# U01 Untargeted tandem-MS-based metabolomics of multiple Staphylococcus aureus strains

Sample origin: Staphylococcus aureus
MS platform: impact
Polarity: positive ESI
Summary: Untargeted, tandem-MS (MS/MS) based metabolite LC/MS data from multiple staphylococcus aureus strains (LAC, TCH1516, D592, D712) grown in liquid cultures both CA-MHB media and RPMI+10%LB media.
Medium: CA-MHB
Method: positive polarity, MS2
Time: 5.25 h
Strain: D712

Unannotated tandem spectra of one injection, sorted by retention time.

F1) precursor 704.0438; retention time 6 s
84.0774 | 67; 175.0357 | 59; 354.6847 | 67; 358.9263 | 67;
446.7292 | 52; 476.7800 | 67; 481.9760 | 56; 494.7305 | 52;
571.8796 | 52; 582.0067 | 116; 602.0218 | 200; 603.0472 | 57;
618.0241 | 56; 644.0131 | 1000; 645.0091 | 160

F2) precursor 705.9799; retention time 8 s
257.1501 | 57; 339.9516 | 38; 350.8538 | 41; 564.6678 | 41;
602.0259 | 183; 622.0283 | 38; 644.0092 | 1000; 645.0248 | 117;
646.0198 | 69; 685.9921 | 62; 705.9767 | 292

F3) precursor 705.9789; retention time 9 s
124.9775 | 44; 140.0659 | 40; 288.9167 | 47; 378.8613 | 42;
384.8380 | 43; 390.8456 | 48; 511.9270 | 39; 593.9842 | 44;
602.0346 | 113; 602.3926 | 42; 622.0357 | 122; 644.0095 | 1000;
645.0084 | 238; 660.0020 | 50; 705.9734 | 164

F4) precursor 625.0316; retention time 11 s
477.9881 | 46; 540.0067 | 109; 558.0184 | 36; 622.0292 | 1000;
623.0315 | 295

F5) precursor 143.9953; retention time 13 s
81.0399 | 91; 82.0525 | 249; 83.0589 | 118; 84.0656 | 55;
84.0780 | 92; 84.9560 | 125; 91.0582 | 114; 93.0415 | 459;
94.0531 | 77; 95.0714 | 65; 110.0692 | 1000; 111.0747 | 114;
128.0433 | 47

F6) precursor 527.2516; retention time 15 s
147.1109 | 96; 164.0305 | 392; 164.9281 | 94; 177.0210 | 76;
179.9979 | 68; 191.0364 | 67; 191.0749 | 1000; 197.1055 | 64;
198.8636 | 89; 200.0400 | 62; 207.0532 | 149; 216.9227 | 95;
224.8794 | 80; 244.8723 | 137; 246.8723 | 131; 249.0374 | 77;
254.8220 | 79; 256.8208 | 79; 302.8280 | 60; 308.9951 | 132;
374.7284 | 75; 419.1197 | 76

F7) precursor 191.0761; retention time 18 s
82.0642 | 55; 83.0588 | 58; 84.0755 | 77; 94.0670 | 47;
96.0787 | 95; 98.0949 | 761; 99.0958 | 86; 103.0558 | 41;
104.0550 | 35; 110.0709 | 188; 111.0650 | 34; 114.0915 | 112;
116.1046 | 188; 122.0980 | 73; 126.0877 | 34; 128.1128 | 36;
136.0592 | 40; 138.1228 | 40; 148.1134 | 94; 156.1368 | 317;
174.1474 | 1000; 175.1509 | 62

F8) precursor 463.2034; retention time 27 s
102.0533 | 89; 104.0508 | 124; 127.0852 | 1000; 128.0880 | 50;
134.0433 | 438; 171.0752 | 79; 175.0891 | 799; 176.0921 | 49;
181.0596 | 82; 187.1082 | 88; 188.0740 | 95; 189.0859 | 95;
199.0712 | 90; 203.0843 | 226; 217.0817 | 163; 227.0656 | 233;
233.0953 | 186; 245.0766 | 999; 246.0796 | 59; 251.1507 | 87;
261.0902 | 128; 263.0876 | 108

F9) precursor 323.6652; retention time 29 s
84.0426 | 129; 84.0781 | 94; 102.0528 | 161; 104.0511 | 141;
110.0572 | 79; 127.0847 | 269; 129.1004 | 218; 130.0848 | 296;
141.1008 | 89; 147.1116 | 449; 155.0807 | 341; 169.0952 | 48;
173.0910 | 146; 175.0888 | 235; 183.0780 | 52; 203.0837 | 76;
209.1277 | 48; 226.1551 | 178; 244.1649 | 1000; 245.1662 | 159;
314.1150 | 47; 315.2016 | 144

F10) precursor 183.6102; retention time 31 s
81.0433 | 115; 83.0590 | 204; 84.0192 | 45; 93.0432 | 365;
96.0727 | 72; 104.0617 | 38; 110.0686 | 1000; 111.0719 | 135;
117.0773 | 62; 118.0679 | 44; 119.0486 | 43; 120.0334 | 41;
120.0762 | 50; 122.0803 | 51; 126.0307 | 40; 136.0709 | 84;
137.0728 | 48; 154.0734 | 52

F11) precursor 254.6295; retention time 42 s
69.0906 | 32; 83.0601 | 33; 84.0441 | 98; 93.0446 | 33;
96.0407 | 48; 110.0690 | 1000; 111.0713 | 117; 125.0727 | 41;
166.0602 | 60; 167.1148 | 56; 176.0035 | 30; 195.1139 | 393;
199.1085 | 32; 209.1005 | 43; 212.2365 | 33; 227.1130 | 261

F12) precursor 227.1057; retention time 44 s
84.0421 | 48; 84.0735 | 38; 85.0372 | 107; 86.0990 | 41;
96.0792 | 105; 98.0948 | 62; 110.0768 | 45; 113.0338 | 150;
113.1053 | 869; 114.0895 | 42; 120.0797 | 128; 123.0901 | 106;
124.0727 | 58; 125.0697 | 172; 126.0523 | 40; 136.0934 | 73;
141.1012 | 1000; 142.0983 | 51; 169.0977 | 102; 181.0970 | 330;
197.1648 | 44; 211.1081 | 358

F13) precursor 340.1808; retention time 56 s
110.0700 | 1000; 111.0725 | 73; 130.0488 | 150; 147.0764 | 144;
155.0923 | 537; 156.0903 | 68; 176.0810 | 115; 186.0872 | 151;
221.1039 | 138; 227.1020 | 116; 244.1304 | 134; 248.1145 | 123;
249.0997 | 342; 260.1137 | 102; 266.1243 | 527; 267.1251 | 68;
287.1233 | 114; 288.1094 | 415; 289.1106 | 86; 305.1353 | 446;
306.1286 | 103; 323.1472 | 412

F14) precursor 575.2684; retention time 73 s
129.0645 | 108; 133.0597 | 404; 197.1274 | 121; 198.0873 | 108;
199.0720 | 49; 203.1380 | 62; 215.1382 | 188; 216.0973 | 175;
225.1233 | 61; 226.0816 | 76; 241.0826 | 103; 243.1330 | 84;
244.0929 | 1000; 245.0935 | 103; 328.1154 | 94; 345.1390 | 51;
355.1259 | 63; 356.1085 | 135; 373.1366 | 576; 374.1386 | 117;
428.2162 | 61; 486.2215 | 94

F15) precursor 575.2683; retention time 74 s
129.0651 | 132; 133.0599 | 477; 171.0765 | 58; 182.0448 | 50;
197.1271 | 138; 198.0865 | 100; 215.1384 | 189; 216.0979 | 156;
225.1236 | 68; 226.0815 | 63; 227.1016 | 54; 241.0845 | 66;
243.1333 | 103; 244.0931 | 1000; 245.0943 | 102; 328.1129 | 77;
332.1841 | 50; 356.1097 | 153; 373.1362 | 525; 374.1375 | 81;
428.2144 | 77; 486.2201 | 90

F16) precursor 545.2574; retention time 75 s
86.0929 | 61; 133.0621 | 39; 157.0596 | 38; 175.0712 | 38;
187.1073 | 51; 199.1078 | 46; 203.0651 | 120; 213.0867 | 184;
226.1546 | 31; 227.1019 | 37; 229.1229 | 30; 230.1136 | 1000;
231.1146 | 140; 235.0941 | 32; 244.1291 | 71; 332.1446 | 53;
343.1950 | 55; 343.2343 | 61; 344.1857 | 69

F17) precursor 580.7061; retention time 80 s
102.0525 | 77; 130.0483 | 194; 147.0761 | 206; 181.0611 | 59;
183.1486 | 61; 185.0551 | 130; 199.0743 | 77; 201.1236 | 1000;
202.1257 | 70; 227.0647 | 101; 229.1178 | 136; 244.0940 | 49;
245.0790 | 140; 254.1120 | 80; 256.0931 | 101; 262.1049 | 167;
264.0988 | 49; 282.1081 | 69; 286.1048 | 55; 330.2049 | 65;
415.1478 | 55; 426.1668 | 79

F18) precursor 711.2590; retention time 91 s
139.0858 | 100; 167.0803 | 209; 199.1065 | 122; 227.1026 | 308;
229.1180 | 105; 296.1240 | 612; 297.1261 | 79; 321.1566 | 286;
344.1826 | 594; 345.1841 | 112; 349.1525 | 232; 368.0866 | 82;
413.2028 | 1000; 414.2042 | 171; 478.1946 | 243; 479.1958 | 82;
577.2612 | 68; 595.2713 | 299; 596.2756 | 103; 613.2841 | 268;
614.2866 | 110; 711.2597 | 223

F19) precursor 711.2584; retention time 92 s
167.0812 | 212; 199.1077 | 108; 227.1041 | 374; 229.1188 | 92;
296.1244 | 682; 297.1268 | 131; 321.1561 | 269; 326.1691 | 89;
344.1821 | 669; 345.1859 | 110; 349.1503 | 261; 368.0862 | 82;
413.2019 | 1000; 414.2054 | 247; 450.2003 | 87; 478.1917 | 306;
479.1968 | 81; 595.2703 | 249; 596.2712 | 111; 613.2840 | 286;
614.2820 | 121; 711.2551 | 182

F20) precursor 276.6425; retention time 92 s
82.0621 | 38; 84.0405 | 30; 93.0427 | 81; 94.0502 | 33;
102.0568 | 31; 110.0693 | 1000; 120.0776 | 36; 128.0668 | 35;
136.0879 | 51; 139.0857 | 96; 156.0758 | 80; 167.0835 | 71;
169.1320 | 140; 185.0950 | 146; 190.1344 | 41; 209.1010 | 52;
213.0898 | 38; 223.1562 | 106; 227.1150 | 133

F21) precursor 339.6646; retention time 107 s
110.0715 | 58; 129.0984 | 40; 130.0504 | 105; 165.0760 | 85;
189.0768 | 68; 190.0613 | 271; 193.0701 | 47; 207.0840 | 30;
217.0719 | 188; 218.0581 | 74; 227.0995 | 48; 235.0823 | 1000;
236.0865 | 86; 259.0857 | 58; 277.0938 | 41; 286.0938 | 34;
294.1196 | 109; 304.1031 | 365; 305.1052 | 70; 322.1146 | 226;
323.1175 | 61

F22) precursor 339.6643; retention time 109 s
84.0432 | 65; 110.0703 | 72; 130.0474 | 145; 134.0731 | 52;
161.0661 | 56; 165.0774 | 80; 172.0499 | 59; 180.0736 | 86;
189.0783 | 136; 190.0602 | 237; 193.0739 | 148; 207.0839 | 90;
217.0704 | 82; 218.0566 | 94; 235.0820 | 1000; 236.0864 | 191;
244.1270 | 67; 259.0831 | 50; 294.1185 | 113; 304.1043 | 580;
305.1040 | 95; 322.1155 | 290

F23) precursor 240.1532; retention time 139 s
83.0594 | 105; 93.0448 | 38; 95.0592 | 47; 103.0503 | 37;
110.0697 | 1000; 111.0715 | 80; 116.0733 | 86; 120.0583 | 40;
148.0450 | 67; 156.0742 | 67; 161.0520 | 42; 161.0942 | 58;
162.0594 | 37; 166.0600 | 161; 178.1329 | 353; 179.1343 | 81;
190.1346 | 92; 223.1585 | 83; 228.1779 | 37; 234.1200 | 201;
235.1225 | 239; 236.1205 | 41

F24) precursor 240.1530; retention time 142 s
81.0463 | 57; 86.0934 | 33; 93.0400 | 64; 110.0707 | 1000;
111.0717 | 86; 116.0703 | 52; 125.1094 | 47; 138.0671 | 54;
149.0672 | 41; 156.0786 | 34; 166.0633 | 207; 178.1337 | 209;
179.1323 | 39; 190.1318 | 129; 196.0975 | 55; 197.1315 | 35;
223.1538 | 60; 224.0827 | 43; 224.1185 | 34; 234.1232 | 156;
235.1206 | 123; 237.0543 | 39

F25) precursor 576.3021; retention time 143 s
110.0697 | 123; 155.0916 | 128; 183.1495 | 57; 195.1120 | 49;
217.1183 | 703; 218.1220 | 92; 229.1547 | 62; 235.1197 | 297;
249.0981 | 100; 259.1349 | 108; 266.1241 | 318; 314.1709 | 1000;
315.1712 | 159; 363.1777 | 330; 364.1797 | 65; 391.1714 | 56;
405.7231 | 78; 419.7216 | 123; 420.2209 | 57; 428.2133 | 70;
500.2358 | 135; 573.3135 | 125

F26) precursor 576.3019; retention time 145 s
110.0697 | 171; 155.0922 | 151; 183.1486 | 76; 195.1128 | 57;
217.1186 | 791; 218.1215 | 80; 235.1187 | 327; 249.0974 | 107;
259.1365 | 129; 266.1248 | 351; 267.1270 | 68; 314.1715 | 1000;
315.1707 | 189; 363.1779 | 389; 364.1804 | 61; 391.1732 | 62;
405.7232 | 78; 419.7203 | 123; 420.2227 | 61; 428.2166 | 56;
500.2369 | 156; 573.3140 | 128

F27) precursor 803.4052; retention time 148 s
215.1392 | 208; 217.1188 | 215; 229.1183 | 45; 235.1179 | 43;
266.1245 | 132; 314.1709 | 1000; 315.1711 | 165; 363.1777 | 132;
405.7238 | 57; 406.2232 | 34; 419.7199 | 156; 420.2216 | 75;
455.2139 | 37; 468.2493 | 60; 468.7473 | 42; 500.2342 | 43;
573.3162 | 96; 576.3026 | 685; 576.8045 | 439; 577.3064 | 166;
628.2971 | 95; 629.2964 | 44

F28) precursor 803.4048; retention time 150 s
201.1242 | 48; 215.1390 | 232; 217.1183 | 256; 229.1165 | 42;
235.1187 | 63; 266.1253 | 148; 314.1710 | 1000; 315.1727 | 186;
363.1772 | 151; 419.7195 | 133; 420.2239 | 82; 455.2146 | 53;
468.2442 | 85; 477.1935 | 43; 500.2377 | 53; 573.3130 | 102;
576.3020 | 808; 576.8034 | 524; 577.3035 | 204; 577.8084 | 45;
628.2902 | 102; 629.2974 | 48

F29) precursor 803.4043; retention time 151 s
201.1226 | 49; 215.1386 | 180; 217.1187 | 239; 229.1184 | 41;
235.1181 | 52; 249.1002 | 40; 266.1233 | 110; 314.1718 | 1000;
315.1731 | 171; 316.1754 | 35; 363.1796 | 125; 405.7209 | 50;
419.7198 | 156; 420.2212 | 71; 468.2475 | 93; 500.2375 | 42;
573.3148 | 72; 576.3040 | 621; 576.8045 | 437; 577.3070 | 173;
577.8013 | 35; 628.2941 | 80

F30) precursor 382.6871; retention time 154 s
110.0700 | 410; 129.1009 | 127; 130.0854 | 138; 147.1120 | 277;
155.0914 | 214; 167.0807 | 340; 178.0490 | 258; 181.0964 | 143;
185.0915 | 145; 195.0762 | 428; 196.0607 | 375; 213.0860 | 128;
217.1321 | 381; 226.1546 | 142; 235.1192 | 148; 244.1656 | 1000;
245.1286 | 119; 249.0984 | 122; 259.1353 | 143; 264.1349 | 151;
266.1254 | 336; 363.1778 | 168

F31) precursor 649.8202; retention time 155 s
217.1183 | 602; 218.1217 | 74; 221.1034 | 83; 235.1188 | 118;
285.1020 | 157; 302.1501 | 49; 310.1444 | 68; 314.1711 | 1000;
315.1745 | 162; 332.6518 | 59; 349.1632 | 55; 363.1779 | 128;
374.1741 | 47; 388.1701 | 234; 388.6709 | 91; 413.1592 | 171;
479.2422 | 51; 493.2385 | 114; 493.7367 | 54; 573.3132 | 75;
647.2756 | 50; 649.8177 | 76

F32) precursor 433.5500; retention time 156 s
110.0699 | 859; 166.0591 | 231; 183.1479 | 339; 193.1073 | 253;
204.0767 | 247; 207.1223 | 339; 217.1184 | 1000; 221.1033 | 911;
235.1195 | 407; 266.1253 | 383; 278.1431 | 370; 285.1021 | 967;
310.1429 | 740; 324.1424 | 278; 332.6537 | 469; 349.1624 | 478;
356.1715 | 276; 363.1789 | 414; 374.1722 | 308; 388.1687 | 962;
388.6712 | 385; 413.1606 | 803

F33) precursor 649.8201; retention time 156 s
217.1184 | 624; 218.1216 | 57; 221.1036 | 111; 235.1198 | 112;
285.1010 | 168; 302.1497 | 88; 314.1709 | 1000; 315.1736 | 193;
332.6536 | 59; 349.1629 | 77; 363.1771 | 119; 388.1702 | 254;
388.6705 | 77; 413.1602 | 163; 436.6960 | 58; 479.2414 | 64;
493.2392 | 119; 493.7396 | 67; 573.3134 | 88; 647.2734 | 79;
648.3160 | 79; 649.8194 | 78

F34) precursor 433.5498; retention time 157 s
110.0695 | 778; 155.0918 | 271; 183.1491 | 320; 193.1088 | 286;
207.1226 | 427; 217.1165 | 916; 221.1031 | 845; 235.1178 | 431;
266.1261 | 466; 278.1449 | 350; 285.1026 | 882; 296.1607 | 240;
310.1441 | 738; 332.6546 | 519; 333.1545 | 220; 349.1616 | 432;
363.1782 | 392; 374.1718 | 333; 388.1696 | 1000; 388.6707 | 450;
391.1721 | 281; 413.1610 | 735

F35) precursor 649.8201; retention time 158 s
183.1464 | 63; 199.1075 | 64; 217.1177 | 604; 218.1211 | 90;
221.1019 | 100; 235.1195 | 142; 266.1232 | 67; 285.1020 | 214;
302.1529 | 68; 314.1705 | 1000; 315.1759 | 133; 349.1603 | 73;
363.1761 | 116; 388.1684 | 192; 388.6701 | 106; 413.1616 | 156;
436.6967 | 74; 459.2438 | 137; 460.2413 | 65; 493.2368 | 82;
573.3122 | 64; 649.8137 | 81

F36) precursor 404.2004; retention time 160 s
84.0782 | 38; 86.0933 | 61; 98.9822 | 67; 104.0527 | 45;
110.0710 | 70; 127.0856 | 174; 129.1007 | 263; 136.0612 | 1000;
137.0636 | 66; 143.1168 | 136; 155.0829 | 38; 164.9965 | 59;
175.0869 | 65; 197.1306 | 45; 201.1208 | 41; 202.1093 | 72;
213.0158 | 102; 215.1363 | 47; 233.1471 | 40; 244.1340 | 39;
245.0786 | 69; 248.1590 | 44

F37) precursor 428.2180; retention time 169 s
101.0689 | 184; 110.0697 | 654; 155.0916 | 245; 166.0604 | 299;
183.1482 | 156; 199.1068 | 148; 207.1233 | 250; 217.1181 | 577;
235.1185 | 435; 241.1110 | 171; 252.0800 | 250; 259.1365 | 149;
266.1252 | 522; 269.1070 | 1000; 296.1606 | 153; 302.1464 | 326;
324.6559 | 293; 363.1764 | 399; 380.1720 | 586; 380.6721 | 221;
391.1729 | 179; 397.1659 | 636

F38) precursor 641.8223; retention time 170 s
110.0695 | 66; 166.0595 | 62; 217.1180 | 657; 218.1208 | 65;
235.1183 | 196; 241.1117 | 47; 266.1242 | 90; 269.1070 | 337;
314.1708 | 1000; 315.1751 | 165; 324.6570 | 64; 363.1754 | 197;
380.1721 | 176; 380.6740 | 79; 391.1715 | 64; 397.1644 | 254;
398.1673 | 48; 471.2410 | 48; 485.2380 | 86; 573.3116 | 90;
631.2755 | 77; 641.8214 | 69

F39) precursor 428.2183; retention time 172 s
101.0699 | 171; 110.0699 | 702; 155.0920 | 217; 166.0605 | 256;
183.1488 | 155; 197.1286 | 153; 207.1236 | 274; 208.1095 | 145;
217.1175 | 475; 235.1189 | 377; 241.1114 | 183; 252.0803 | 215;
266.1241 | 460; 269.1070 | 1000; 270.1083 | 141; 302.1464 | 279;
324.6555 | 210; 363.1768 | 349; 380.1717 | 375; 380.6722 | 146;
391.1719 | 186; 397.1644 | 557

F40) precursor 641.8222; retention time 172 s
110.0699 | 76; 166.0600 | 68; 183.1487 | 62; 217.1180 | 640;
218.1210 | 75; 235.1203 | 213; 241.1114 | 64; 252.0795 | 60;
259.0921 | 61; 266.1256 | 136; 269.1061 | 306; 314.1714 | 1000;
315.1735 | 188; 363.1789 | 177; 380.1731 | 193; 380.6730 | 77;
391.1766 | 61; 397.1673 | 295; 485.2397 | 82; 573.3107 | 97;
631.2759 | 103; 641.8239 | 78

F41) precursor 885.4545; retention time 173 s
215.1389 | 1000; 216.1420 | 109; 268.1658 | 44; 272.1605 | 244;
273.1631 | 31; 339.2391 | 39; 367.2337 | 34; 385.2444 | 892;
386.2475 | 182

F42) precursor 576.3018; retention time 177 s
110.0697 | 189; 120.0788 | 73; 155.0904 | 144; 217.1187 | 760;
218.1233 | 92; 226.1180 | 123; 235.1188 | 322; 245.1293 | 117;
249.0988 | 93; 259.1360 | 115; 266.1248 | 395; 314.1708 | 1000;
315.1733 | 167; 331.1622 | 202; 363.1769 | 411; 364.1820 | 81;
391.1734 | 94; 419.7183 | 100; 428.2127 | 327; 429.2169 | 72;
500.2346 | 128; 573.3125 | 108

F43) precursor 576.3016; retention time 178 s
110.0708 | 250; 120.0784 | 143; 155.0922 | 185; 183.1480 | 104;
217.1192 | 945; 218.1282 | 96; 226.1182 | 168; 235.1178 | 341;
245.1291 | 136; 249.0967 | 110; 259.1371 | 141; 266.1242 | 411;
314.1705 | 1000; 315.1638 | 199; 331.1614 | 217; 363.1776 | 458;
391.1727 | 90; 405.7240 | 97; 419.7223 | 109; 428.2141 | 397;
500.2365 | 165; 573.3109 | 124

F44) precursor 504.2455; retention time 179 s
110.0693 | 157; 129.1007 | 246; 136.0730 | 96; 147.0758 | 225;
157.0970 | 102; 171.0766 | 89; 172.1140 | 395; 173.1274 | 99;
183.1126 | 114; 201.1268 | 85; 217.1370 | 1000; 226.1150 | 77;
227.1005 | 73; 233.1294 | 165; 235.1176 | 75; 244.1293 | 568;
245.1307 | 378; 266.1255 | 113; 275.1770 | 80; 302.1538 | 371;
373.2239 | 101; 436.2313 | 203

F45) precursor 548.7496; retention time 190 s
84.0425 | 127; 101.0689 | 131; 129.0638 | 95; 167.0796 | 106;
183.1494 | 105; 195.0761 | 174; 213.0874 | 171; 225.0966 | 93;
226.0821 | 190; 229.1541 | 1000; 230.1586 | 130; 240.0979 | 189;
241.0827 | 398; 243.1091 | 179; 244.0934 | 146; 258.1080 | 164;
337.1154 | 123; 354.1395 | 108; 369.1402 | 233; 448.1460 | 108;
466.1577 | 126; 483.1843 | 132

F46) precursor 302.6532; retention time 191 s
84.0430 | 75; 91.0518 | 110; 98.0576 | 44; 102.0530 | 40;
116.0689 | 301; 119.0487 | 156; 136.0744 | 1000; 137.0769 | 87;
147.0415 | 98; 169.1324 | 215; 170.1362 | 52; 181.0944 | 31;
197.1282 | 77; 217.1330 | 31; 227.1011 | 68; 233.1284 | 215;
234.1299 | 80; 261.1236 | 136

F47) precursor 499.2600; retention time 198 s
110.0705 | 207; 155.0918 | 108; 181.0957 | 127; 191.0805 | 158;
195.1129 | 65; 199.1070 | 88; 209.0917 | 83; 217.1179 | 920;
218.1204 | 95; 266.1254 | 213; 296.1595 | 66; 302.1609 | 67;
314.1720 | 521; 315.1733 | 67; 318.1564 | 107; 346.1505 | 560;
347.1546 | 80; 363.1781 | 511; 364.1816 | 90; 446.2150 | 312;
474.2099 | 1000; 475.2143 | 252

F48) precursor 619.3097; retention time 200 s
104.0518 | 101; 175.1059 | 75; 183.1483 | 482; 185.0925 | 185;
189.1225 | 97; 203.1017 | 144; 211.1444 | 395; 217.1296 | 74;
244.1294 | 368; 286.1761 | 1000; 287.1792 | 137; 316.1354 | 86;
341.1817 | 488; 342.1846 | 162; 392.1803 | 67; 393.9700 | 74;
417.2155 | 106; 455.9886 | 78; 475.9944 | 98; 477.9916 | 167;
540.0037 | 482; 558.0180 | 130

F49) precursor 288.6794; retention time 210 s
93.0427 | 34; 95.0592 | 51; 110.0696 | 1000; 111.0725 | 50;
116.0690 | 152; 138.0664 | 36; 178.1331 | 521; 179.1366 | 48;
206.1289 | 51; 223.1552 | 396; 224.1584 | 59; 251.1494 | 152

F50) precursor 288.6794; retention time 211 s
93.0437 | 37; 95.0579 | 33; 110.0697 | 1000; 111.0733 | 64;
116.0690 | 201; 138.0648 | 37; 178.1332 | 606; 179.1363 | 75;
181.1075 | 31; 206.1284 | 60; 223.1553 | 506; 224.1578 | 74;
251.1497 | 163

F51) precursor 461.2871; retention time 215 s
101.0698 | 49; 110.0701 | 200; 157.0961 | 255; 178.1328 | 121;
183.1496 | 107; 205.1002 | 173; 211.1431 | 47; 223.1548 | 339;
224.1555 | 57; 229.1542 | 1000; 230.1587 | 136; 251.1503 | 171

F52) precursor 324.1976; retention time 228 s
110.0700 | 488; 111.0746 | 78; 116.0694 | 320; 120.0769 | 45;
136.0886 | 182; 138.0656 | 83; 148.0496 | 82; 164.0817 | 50;
166.0608 | 330; 167.0611 | 44; 178.1319 | 49; 181.1076 | 396;
192.0758 | 394; 193.0809 | 75; 209.1030 | 1000; 210.1061 | 77;
223.1548 | 54; 233.1400 | 208; 261.1345 | 98; 279.1435 | 103;
304.1774 | 69; 322.1881 | 208

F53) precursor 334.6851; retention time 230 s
86.0949 | 121; 125.0694 | 204; 139.0859 | 72; 141.1019 | 244;
156.1015 | 478; 157.1038 | 68; 166.0862 | 64; 167.0805 | 565;
183.1126 | 79; 183.1499 | 82; 184.1059 | 272; 195.0759 | 247;
201.1232 | 1000; 202.1257 | 106; 212.1028 | 425; 229.1546 | 390;
230.1575 | 58; 239.1392 | 180; 263.1398 | 62; 264.1349 | 56;
267.1341 | 77; 309.1450 | 208

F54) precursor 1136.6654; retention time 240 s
226.1196 | 31; 230.1138 | 22; 339.2004 | 45; 468.2441 | 60;
469.2511 | 20; 566.3740 | 16; 581.3295 | 75; 582.3223 | 16;
680.3955 | 95; 681.3973 | 38; 695.4075 | 28; 730.3589 | 65;
731.3607 | 31; 808.4922 | 57; 809.4944 | 30; 879.5663 | 20;
907.5599 | 236; 908.5621 | 111; 909.4989 | 49; 909.5541 | 34;
1119.6364 | 25; 1136.6664 | 1000

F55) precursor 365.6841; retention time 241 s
84.0434 | 41; 84.0794 | 80; 104.0512 | 85; 120.0795 | 152;
122.0587 | 84; 129.1008 | 145; 130.0843 | 219; 139.0865 | 53;
147.1121 | 349; 148.1141 | 35; 167.0802 | 1000; 168.0834 | 110;
195.0765 | 57; 209.1271 | 55; 215.0839 | 57; 217.1339 | 408;
218.1373 | 62; 226.1550 | 161; 244.1646 | 846; 245.1279 | 146;
245.1697 | 121; 264.1322 | 33

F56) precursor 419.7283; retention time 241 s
120.0797 | 88; 127.0855 | 144; 133.0603 | 100; 155.0809 | 1000;
156.0828 | 76; 183.1488 | 612; 184.1510 | 91; 213.0873 | 345;
217.1332 | 688; 218.1365 | 111; 230.1137 | 980; 231.1168 | 77;
240.1707 | 227; 245.1281 | 429; 252.1347 | 366; 285.1965 | 67;
302.1508 | 84; 337.2235 | 498; 338.2271 | 108; 365.2199 | 169;
371.2075 | 58; 399.2021 | 251

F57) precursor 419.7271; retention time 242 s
120.0797 | 100; 127.0852 | 206; 133.0600 | 145; 155.0806 | 1000;
156.0843 | 91; 183.1485 | 567; 184.1512 | 75; 213.0863 | 313;
217.1329 | 676; 218.1367 | 107; 230.1132 | 898; 231.1167 | 91;
240.1700 | 229; 245.1278 | 356; 246.1318 | 75; 252.1341 | 316;
302.1498 | 78; 337.2228 | 466; 338.2249 | 75; 365.2179 | 136;
399.2024 | 233; 400.2069 | 65

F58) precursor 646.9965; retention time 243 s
120.0794 | 327; 195.1121 | 249; 212.1395 | 172; 226.1189 | 387;
235.1193 | 247; 266.1235 | 366; 278.1494 | 276; 296.1604 | 236;
315.1512 | 175; 323.1714 | 267; 331.1617 | 543; 363.1778 | 344;
395.2299 | 179; 419.7205 | 302; 428.2139 | 1000; 429.2185 | 266;
468.2480 | 180; 558.2929 | 230; 573.3105 | 188; 616.8305 | 315;
617.3336 | 182; 628.2956 | 270

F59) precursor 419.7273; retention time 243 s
120.0795 | 105; 127.0856 | 177; 133.0597 | 128; 138.1264 | 60;
155.0805 | 1000; 156.0831 | 90; 183.1486 | 609; 184.1528 | 66;
213.0869 | 289; 217.1335 | 641; 218.1365 | 99; 230.1135 | 772;
231.1157 | 83; 240.1702 | 184; 245.1276 | 351; 252.1344 | 292;
302.1486 | 80; 337.2226 | 415; 338.2261 | 82; 365.2191 | 119;
371.2081 | 56; 399.2029 | 184

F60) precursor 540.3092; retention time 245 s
141.1012 | 83; 155.1173 | 173; 183.1127 | 140; 183.1491 | 108;
195.1129 | 82; 200.1391 | 710; 201.1423 | 86; 211.1442 | 106;
215.1389 | 1000; 216.1420 | 124; 228.1338 | 104; 230.1141 | 58;
294.1814 | 59; 308.1970 | 168; 312.1925 | 67; 316.1864 | 57;
391.2344 | 89; 409.2446 | 156; 426.2707 | 65; 509.3081 | 46;
519.2939 | 48; 537.3038 | 130

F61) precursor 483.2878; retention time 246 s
86.0960 | 43; 126.0548 | 77; 169.1302 | 60; 183.1473 | 332;
184.1532 | 52; 195.1122 | 127; 211.1436 | 308; 212.1046 | 66;
212.1491 | 63; 215.1395 | 1000; 216.1414 | 98; 217.1370 | 52;
230.1156 | 73; 294.1812 | 133; 308.1969 | 190; 309.1995 | 65;
312.1910 | 87; 313.1484 | 54; 365.2180 | 53; 391.2342 | 125;
409.2428 | 127; 426.2682 | 70

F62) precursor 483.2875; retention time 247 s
126.0535 | 64; 167.1185 | 79; 169.1329 | 45; 183.1496 | 282;
195.1121 | 93; 211.1437 | 269; 211.1785 | 42; 212.1470 | 59;
215.1386 | 1000; 216.1410 | 95; 230.1115 | 61; 244.1618 | 47;
294.1803 | 113; 308.1969 | 126; 309.1996 | 41; 312.1925 | 94;
313.1508 | 45; 365.2164 | 49; 391.2365 | 116; 409.2440 | 120;
426.2712 | 67; 440.2476 | 47

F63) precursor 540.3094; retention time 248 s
86.0947 | 74; 126.0900 | 53; 141.1012 | 121; 155.1166 | 203;
183.1120 | 156; 183.1482 | 130; 195.1125 | 96; 200.1391 | 733;
201.1417 | 76; 211.1435 | 121; 215.1387 | 1000; 216.1415 | 111;
228.1341 | 79; 230.1125 | 70; 294.1815 | 69; 308.1971 | 163;
312.1915 | 79; 316.1874 | 56; 391.2346 | 109; 409.2447 | 135;
426.2708 | 75; 537.3033 | 122
